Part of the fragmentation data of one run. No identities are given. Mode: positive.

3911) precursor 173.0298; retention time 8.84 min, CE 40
71.9295=260, 72.9373=63, 89.9398=142, 90.9029=262, 97.0077=134, 99.0032=499, 107.9507=141, 122.0192=999, 125.9608=288, 130.9661=59, 132.0036=40, 148.9770=456, 149.9405=128, 150.0143=575

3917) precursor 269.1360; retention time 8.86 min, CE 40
62.3716=809, 64.2722=733, 84.3667=903, 93.9391=772, 167.6640=999, 187.3897=867

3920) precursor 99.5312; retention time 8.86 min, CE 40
56.9650=999, 71.0492=174, 87.0043=145, 88.0236=166

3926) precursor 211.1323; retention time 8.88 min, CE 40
50.7219=139, 56.6708=144, 67.1347=138, 88.9527=999, 90.5303=162, 94.0654=210, 112.5214=200, 119.0602=185

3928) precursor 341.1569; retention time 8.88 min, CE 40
50.9413=774, 118.8637=999, 171.1912=963, 233.2950=855, 327.3767=937

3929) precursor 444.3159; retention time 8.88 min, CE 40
59.0494=999, 89.0599=309, 156.0157=181, 189.8444=199

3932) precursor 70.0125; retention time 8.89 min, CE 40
52.9866=999

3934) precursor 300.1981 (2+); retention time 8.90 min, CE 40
54.4343=792, 68.0504=822, 84.7102=760, 84.7744=728, 94.7612=805, 109.6085=840, 149.1186=804, 202.1075=989, 524.4984=999, 585.3643=983

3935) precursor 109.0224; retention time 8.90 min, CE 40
72.9371=46, 74.9976=20, 77.9990=45, 86.0063=85, 87.0040=999, 90.9475=33, 95.0118=21, 96.0094=212

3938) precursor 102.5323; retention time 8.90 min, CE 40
56.9651=999, 58.9611=13, 60.0446=17, 61.0398=53, 70.0124=13, 77.0168=14, 79.0179=236, 88.0231=361, 97.0286=41

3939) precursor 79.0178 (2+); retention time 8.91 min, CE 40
50.1279=100, 50.9289=91, 52.0184=100, 56.9651=999, 60.0448=238, 61.0400=124, 67.5100=193, 76.5153=624, 95.7917=108, 100.8065=92, 126.6948=96

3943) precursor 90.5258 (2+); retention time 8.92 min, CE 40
50.5395=60, 53.0654=51, 56.4166=57, 56.9652=999, 59.8464=52, 67.5101=516, 76.5151=739, 85.5203=85, 93.0725=57, 164.0526=56

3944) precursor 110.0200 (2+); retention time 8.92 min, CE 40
72.9370=48, 76.5151=37, 77.9987=31, 86.5055=30, 87.0040=999, 87.5052=57, 88.0041=26, 88.0232=32, 90.9476=32, 96.0095=284, 97.0096=26, 98.5121=45, 113.9635=289, 131.9740=177

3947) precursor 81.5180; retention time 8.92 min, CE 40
54.0342=62, 56.2651=42, 56.9652=999, 67.5100=282, 76.5151=447

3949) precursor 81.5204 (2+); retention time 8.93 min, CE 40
53.4632=83, 56.9651=999, 67.5100=356, 69.9605=74, 76.5151=657, 89.9847=83, 106.3107=89, 109.8288=86

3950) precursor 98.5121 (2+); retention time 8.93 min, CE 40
56.9651=836, 57.0451=278, 57.0532=88, 67.5102=165, 71.0492=124, 71.0602=85, 72.0445=89, 76.5154=150, 87.0040=999, 88.0231=112, 96.0092=362, 113.9635=443, 116.9950=86, 131.9741=355

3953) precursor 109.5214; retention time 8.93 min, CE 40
72.9371=54, 77.9986=34, 86.0065=61, 87.0040=999, 90.9476=34, 96.0095=226

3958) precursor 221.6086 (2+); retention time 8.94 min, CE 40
101.3677=886, 135.3769=928, 271.1497=939, 306.4983=999

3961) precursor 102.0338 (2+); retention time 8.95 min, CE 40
56.9651=999, 58.5048=97, 59.0605=22, 60.0446=160, 61.0398=39, 67.5100=435, 70.0126=23, 75.5551=11, 76.5151=514, 79.0179=280, 85.5203=81, 88.0231=310, 97.0286=80

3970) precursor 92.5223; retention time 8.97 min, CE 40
53.4173=468, 57.5028=475, 60.9578=999, 66.5286=494, 77.4058=529, 78.5121=630, 86.0217=529

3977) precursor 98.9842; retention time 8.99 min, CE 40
56.8280=47, 56.9650=282, 59.8201=49, 76.3747=52, 76.5153=117, 87.0041=208, 98.9841=999

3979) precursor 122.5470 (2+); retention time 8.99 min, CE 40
56.9651=843, 58.5048=99, 67.5100=366, 70.0126=69, 74.9753=13, 76.5151=409, 79.0179=795, 79.5198=30, 85.5204=49, 88.0231=999, 88.5250=39, 90.5259=39, 97.0285=81, 99.5309=43

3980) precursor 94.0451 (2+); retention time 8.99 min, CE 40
50.5160=33, 59.5213=197, 60.0217=26, 62.0238=27, 68.5265=128, 71.0291=999, 71.5297=140, 72.0279=88, 80.0343=452, 80.5351=68, 81.0329=29, 82.5371=78, 100.0242=50, 118.0350=29

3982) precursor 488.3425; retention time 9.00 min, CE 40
56.0823=890, 81.9901=789, 89.0594=999, 161.9212=861

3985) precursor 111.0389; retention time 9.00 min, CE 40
56.9651=210, 72.9370=48, 77.0129=33, 79.0177=37, 87.0041=999, 88.0040=118, 88.0232=62, 90.9476=39, 96.0092=331, 97.0099=189, 107.8490=30, 108.9584=31

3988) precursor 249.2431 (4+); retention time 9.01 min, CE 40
69.5295=486, 84.9598=681, 85.6728=492, 148.8468=578, 156.9774=515, 226.9543=999, 705.0973=897

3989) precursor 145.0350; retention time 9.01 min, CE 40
56.9650=46, 60.9578=16, 60.9867=21, 62.9293=328, 78.9971=75, 81.0141=21, 84.9595=152, 90.0198=48, 97.0077=299, 99.0031=64, 102.9701=20, 121.9661=385, 122.0192=999, 145.0349=18

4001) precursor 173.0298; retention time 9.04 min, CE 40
71.9293=248, 89.9398=192, 90.9033=213, 97.0077=65, 99.0031=465, 107.9504=202, 122.0190=999, 125.9609=350, 130.9667=115, 132.0036=61, 132.0805=237, 148.9770=430, 149.9407=161, 150.0144=601

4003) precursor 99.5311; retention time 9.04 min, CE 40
56.9651=999, 82.9864=155, 83.0102=213

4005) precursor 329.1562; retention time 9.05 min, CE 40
61.9146=129, 123.0420=247, 137.0572=158, 183.0619=139, 255.1199=448, 329.1587=999

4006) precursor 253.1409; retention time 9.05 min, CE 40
52.1465=607, 104.7309=682, 136.5742=748, 153.4633=756, 208.9636=641, 222.8463=703, 253.1393=999

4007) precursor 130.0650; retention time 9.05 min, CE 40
56.9650=20, 72.9371=46, 77.9987=47, 86.0066=51, 87.0040=999, 90.9474=23, 96.0092=222, 108.9584=24, 113.9634=207, 130.0651=677

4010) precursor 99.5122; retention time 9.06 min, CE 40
56.9650=999, 71.0492=193, 85.0438=201, 87.0039=313

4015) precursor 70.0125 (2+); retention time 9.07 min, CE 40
63.6335=829, 81.5573=788, 104.4870=874, 133.6603=999

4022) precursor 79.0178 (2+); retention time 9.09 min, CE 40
52.0186=219, 56.6908=103, 56.9651=999, 60.0448=480, 61.0400=166, 63.9141=107, 67.5100=178, 77.1651=102, 85.7901=108, 88.2661=125, 92.0823=184, 98.0949=104

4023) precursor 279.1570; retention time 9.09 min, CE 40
53.9763=105, 114.9745=108, 137.0962=180, 145.0914=118, 165.0908=999, 166.0921=126, 179.1877=112

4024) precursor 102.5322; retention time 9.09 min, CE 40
56.9651=999, 60.0446=13, 61.0398=42, 70.0125=30, 79.0177=232, 88.0232=367, 97.0285=47

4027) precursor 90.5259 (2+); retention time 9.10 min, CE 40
56.9651=999, 67.5101=593, 76.5151=533, 86.5640=65, 88.0232=76, 105.9043=75

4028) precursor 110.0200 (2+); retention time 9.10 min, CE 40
72.9370=60, 76.5151=43, 77.9986=39, 85.5206=31, 86.0065=31, 86.5058=25, 87.0040=999, 87.5059=49, 90.9477=25, 96.0094=246, 97.0093=39, 98.5121=58, 113.9634=328, 131.9740=223

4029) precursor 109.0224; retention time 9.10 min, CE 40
72.9371=50, 74.9976=13, 77.9988=63, 86.0066=123, 87.0040=999, 90.9477=31, 95.0118=28, 96.0095=228

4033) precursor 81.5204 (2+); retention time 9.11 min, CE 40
56.9651=999, 65.6457=112, 67.5100=468, 73.0217=106, 76.5150=390, 79.2423=96, 83.4016=103, 123.6300=100, 153.8990=96

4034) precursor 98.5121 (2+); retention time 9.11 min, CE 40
56.9651=999, 57.0450=315, 58.2989=85, 67.5100=97, 71.0492=111, 71.8250=82, 72.0444=198, 76.1486=77, 76.5153=194, 87.0041=869, 88.0230=157, 88.1754=87, 113.9634=489, 131.9740=319

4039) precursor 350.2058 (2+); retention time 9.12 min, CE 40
53.2098=883, 69.7616=922, 79.0107=807, 89.3012=803, 113.3388=910, 114.1406=988, 193.8748=975, 202.0057=965, 304.0274=999

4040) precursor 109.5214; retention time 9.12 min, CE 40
72.9372=55, 77.9986=50, 86.0065=42, 87.0040=999, 90.9476=40, 96.0095=277

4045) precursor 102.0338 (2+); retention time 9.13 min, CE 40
56.9651=999, 58.5048=103, 59.0606=49, 60.0447=209, 61.0398=72, 67.5100=454, 70.0124=18, 76.5151=533, 79.0178=241, 85.5206=62, 88.0231=301, 92.0759=19, 97.0290=22, 188.4507=12

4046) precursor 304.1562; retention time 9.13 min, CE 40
50.8193=835, 66.3267=858, 82.0387=791, 87.4376=890, 96.4771=999, 124.7706=961, 169.5433=831, 248.3042=933

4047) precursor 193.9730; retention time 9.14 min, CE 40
58.0654=149, 92.0763=220, 107.0492=128, 135.0441=999

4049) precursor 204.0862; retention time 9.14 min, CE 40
50.9083=852, 52.0129=850, 59.9308=859, 84.9595=999, 135.0092=945, 175.0945=966

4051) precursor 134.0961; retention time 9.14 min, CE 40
79.0546=175, 90.0006=154, 99.0060=999, 108.0110=212, 118.1310=145, 134.0965=258

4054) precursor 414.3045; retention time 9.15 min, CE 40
59.0493=999, 74.9896=273, 92.0764=321, 103.0751=246

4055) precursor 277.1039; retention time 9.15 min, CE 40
84.9598=864, 220.0101=502, 266.2244=514, 277.1048=999

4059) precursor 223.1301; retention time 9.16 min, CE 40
51.0363=81, 56.9424=175, 72.9372=141, 113.9635=999, 114.9484=98, 131.9739=586, 132.9581=111, 155.9750=168, 159.9684=416, 176.9806=168, 177.9555=88, 199.9961=97, 223.1302=137

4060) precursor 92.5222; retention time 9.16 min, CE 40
60.9580=999, 74.5449=717, 78.5117=903, 79.9174=737, 90.7471=724

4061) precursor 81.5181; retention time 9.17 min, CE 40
56.9650=999, 61.1735=87, 67.5099=470, 67.8504=89, 68.2561=92, 71.0291=137, 76.5151=656

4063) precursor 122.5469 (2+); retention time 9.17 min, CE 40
56.9650=881, 58.5047=94, 67.5099=418, 70.0125=70, 74.9753=13, 76.5152=380, 79.0179=830, 79.5197=32, 85.5205=56, 88.0231=999, 88.5249=39, 90.5258=42, 97.0285=76, 99.5309=45

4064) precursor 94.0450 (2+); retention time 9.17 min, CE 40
59.5213=191, 60.0218=23, 62.0238=24, 68.5265=129, 69.0267=27, 71.0291=999, 71.5297=129, 72.0280=80, 80.0343=431, 80.5352=48, 81.0328=22, 82.5371=75, 100.0243=46, 118.0347=30

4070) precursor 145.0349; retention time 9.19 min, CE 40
56.9651=38, 60.9865=15, 62.9292=314, 78.9970=43, 81.0142=59, 84.9595=156, 85.0284=20, 90.0198=66, 97.0078=305, 99.0032=54, 102.9704=43, 121.9661=485, 122.0192=999, 145.0349=21

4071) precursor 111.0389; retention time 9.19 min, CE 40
56.9651=182, 63.9461=24, 72.9372=65, 74.9749=26, 86.0181=27, 87.0040=999, 88.0043=55, 88.0233=107, 89.0023=28, 96.0096=333, 97.0096=125, 108.9584=27

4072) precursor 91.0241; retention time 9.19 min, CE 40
54.1003=52, 56.9652=999, 67.5100=374, 72.5190=58, 76.5150=711, 85.5200=89, 88.0228=78

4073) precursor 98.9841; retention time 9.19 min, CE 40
56.9651=362, 87.0041=226, 98.9839=999

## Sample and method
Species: Canis lupus familiaris
Mass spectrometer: Thermo Q Exactive Orbitrap
Sample: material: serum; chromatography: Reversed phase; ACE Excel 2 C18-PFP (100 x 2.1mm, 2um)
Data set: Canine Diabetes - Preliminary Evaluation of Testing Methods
